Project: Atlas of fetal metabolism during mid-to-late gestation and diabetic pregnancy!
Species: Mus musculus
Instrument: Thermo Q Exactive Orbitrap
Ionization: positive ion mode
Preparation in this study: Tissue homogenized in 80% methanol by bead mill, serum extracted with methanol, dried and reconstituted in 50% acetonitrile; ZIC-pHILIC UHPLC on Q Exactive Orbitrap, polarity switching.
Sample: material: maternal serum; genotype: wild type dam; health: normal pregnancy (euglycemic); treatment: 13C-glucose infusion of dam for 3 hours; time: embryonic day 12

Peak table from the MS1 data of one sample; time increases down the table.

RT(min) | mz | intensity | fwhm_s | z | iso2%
7.72 | 301.1328 | 8.3e4 | 15 | - | -
7.72 | 210.1242 | 5.6e4 | 21 | - | -
7.72 | 191.1104 | 4.5e4 | 31 | - | -
7.77 | 265.0228 | 1.3e5 | 21 | - | -
7.77 | 270.0636 | 7.9e4 | 34 | - | -
7.82 | 291.0842 | 2.3e5 | 22 | 1 | -
7.82 | 293.2292 | 2.2e5 | 22 | - | -
7.82 | 227.1134 | 1.6e5 | 24 | - | -
7.82 | 331.2027 | 1.1e5 | 22 | - | -
7.82 | 330.8803 | 1.0e5 | 22 | - | -
7.82 | 337.1956 | 9.1e4 | 22 | - | -
7.82 | 346.0195 | 7.5e4 | 22 | - | -
7.82 | 189.0866 | 5.4e4 | 58 | - | -
7.82 | 948.1475 | 5.3e4 | 19 | 1 | -
7.82 | 709.9612 | 5.0e4 | 25 | 3 | -
7.82 | 172.0601 | 4.5e4 | 15 | - | -
7.82 | 168.0321 | 4.1e4 | 22 | - | -
7.82 | 315.2273 | 3.5e4 | 22 | - | -
7.82 | 391.2831 | 3.1e4 | 534 | - | -
7.82 | 252.1436 | 2.8e4 | 176 | - | -
7.82 | 170.1173 | 2.3e4 | 189 | - | -
7.88 | 618.1108 | 2.1e5 | 22 | 1 | 25
7.88 | 390.0807 | 1.7e5 | 19 | - | -
7.88 | 186.5391 | 1.7e5 | 16 | - | -
7.88 | 826.0990 | 1.6e5 | 16 | 2 | -
7.88 | 139.0176 | 1.5e5 | 78 | - | -
7.88 | 661.5828 | 1.3e5 | 16 | - | -
7.88 | 346.0085 | 1.2e5 | 29 | - | -
7.88 | 73.2736 | 1.2e5 | 16 | - | -
7.88 | 73.4529 | 9.8e4 | 16 | - | -
7.88 | 376.0634 | 9.6e4 | 16 | - | -
7.88 | 450.2124 | 9.0e4 | 16 | - | -
7.88 | 991.1167 | 8.8e4 | 22 | 1 | -
7.88 | 271.5695 | 8.5e4 | 19 | - | -
7.88 | 612.2628 | 8.5e4 | 16 | 3 | -
7.88 | 175.0711 | 8.3e4 | 25 | - | -
7.88 | 371.0740 | 7.1e4 | 13 | - | -
7.88 | 339.0343 | 7.1e4 | 16 | - | -
7.88 | 488.0734 | 6.8e4 | 16 | 2 | -
7.88 | 624.1308 | 6.6e4 | 22 | - | -
7.88 | 639.5961 | 6.4e4 | 16 | 2 | -
7.88 | 82.7602 | 6.2e4 | 16 | - | -
7.88 | 247.0918 | 6.2e4 | 19 | - | -
7.88 | 204.1226 | 5.7e4 | 54 | - | -
7.88 | 105.0742 | 5.6e4 | 142 | - | -
7.88 | 328.0810 | 5.5e4 | 16 | - | -
7.88 | 287.0540 | 5.5e4 | 16 | - | -
7.88 | 97.9916 | 5.3e4 | 35 | - | -
7.88 | 314.9324 | 5.2e4 | 19 | - | -
7.88 | 216.0628 | 5.1e4 | 16 | - | -
7.88 | 605.2889 | 5.0e4 | 19 | - | -
7.88 | 252.1070 | 4.5e4 | 31 | - | -
7.88 | 86.0605 | 4.5e4 | 111 | - | -
7.88 | 804.6142 | 4.4e4 | 13 | - | -
7.88 | 315.0964 | 4.2e4 | 19 | - | -
7.88 | 299.3046 | 4.0e4 | 34 | - | -
7.88 | 921.4117 | 3.9e4 | 13 | - | -
7.88 | 257.1489 | 3.8e4 | 76 | - | -
7.88 | 99.8789 | 3.7e4 | 13 | - | -
7.93 | 353.0257 | 2.8e5 | 28 | 1 | -
7.93 | 293.1192 | 1.7e5 | 16 | - | -
7.93 | 293.1334 | 1.5e5 | 16 | - | -
7.93 | 498.0575 | 1.2e5 | 19 | - | -
7.93 | 102.0542 | 1.0e5 | 13 | - | -
7.93 | 665.0736 | 9.6e4 | 16 | - | -
7.93 | 653.0920 | 9.4e4 | 16 | - | -
7.93 | 293.0699 | 8.8e4 | 16 | - | -
7.93 | 504.1846 | 7.1e4 | 22 | - | -
7.93 | 672.0705 | 6.5e4 | 19 | - | -
7.93 | 449.9619 | 6.3e4 | 16 | - | -
7.93 | 215.0938 | 5.6e4 | 124 | - | -
7.93 | 818.1095 | 5.3e4 | 13 | 2 | -
7.93 | 975.1386 | 5.1e4 | 19 | - | -
7.93 | 837.0880 | 4.6e4 | 16 | - | -
7.93 | 212.1165 | 4.5e4 | 29 | - | -
7.93 | 160.0965 | 4.0e4 | 182 | - | -
7.93 | 228.1227 | 3.9e4 | 42 | - | -
7.93 | 228.1955 | 2.7e4 | 180 | - | -
7.93 | 88.0395 | 2.4e4 | 22 | - | -
7.98 | 76.0398 | 2.7e5 | 25 | - | -
7.98 | 406.0758 | 2.3e5 | 19 | - | -
7.98 | 653.6302 | 2.1e5 | 19 | 3 | -
7.98 | 249.1075 | 1.9e5 | 19 | - | -
7.98 | 499.0576 | 1.6e5 | 19 | - | -
7.98 | 256.1648 | 1.1e5 | 182 | - | -
7.98 | 212.1051 | 9.9e4 | 23 | - | -
7.98 | 979.9427 | 9.4e4 | 22 | 2 | -
7.98 | 175.1074 | 8.1e4 | 22 | - | -
7.98 | 655.6373 | 7.9e4 | 19 | 3 | -
7.98 | 150.0758 | 6.7e4 | 22 | - | -
7.98 | 497.0555 | 5.4e4 | 16 | - | -
7.98 | 507.0531 | 5.3e4 | 19 | - | -
7.98 | 240.1418 | 4.8e4 | 192 | - | -
7.98 | 478.0966 | 4.7e4 | 16 | - | -
7.98 | 383.2164 | 3.6e4 | 179 | - | -
7.98 | 369.0001 | 3.3e4 | 19 | - | -
7.98 | 330.1690 | 3.3e4 | 183 | - | -
7.98 | 680.0531 | 3.1e4 | 25 | - | -
7.98 | 112.0871 | 2.9e4 | 186 | - | -
8.03 | 212.0620 | 1.4e5 | 68 | - | -
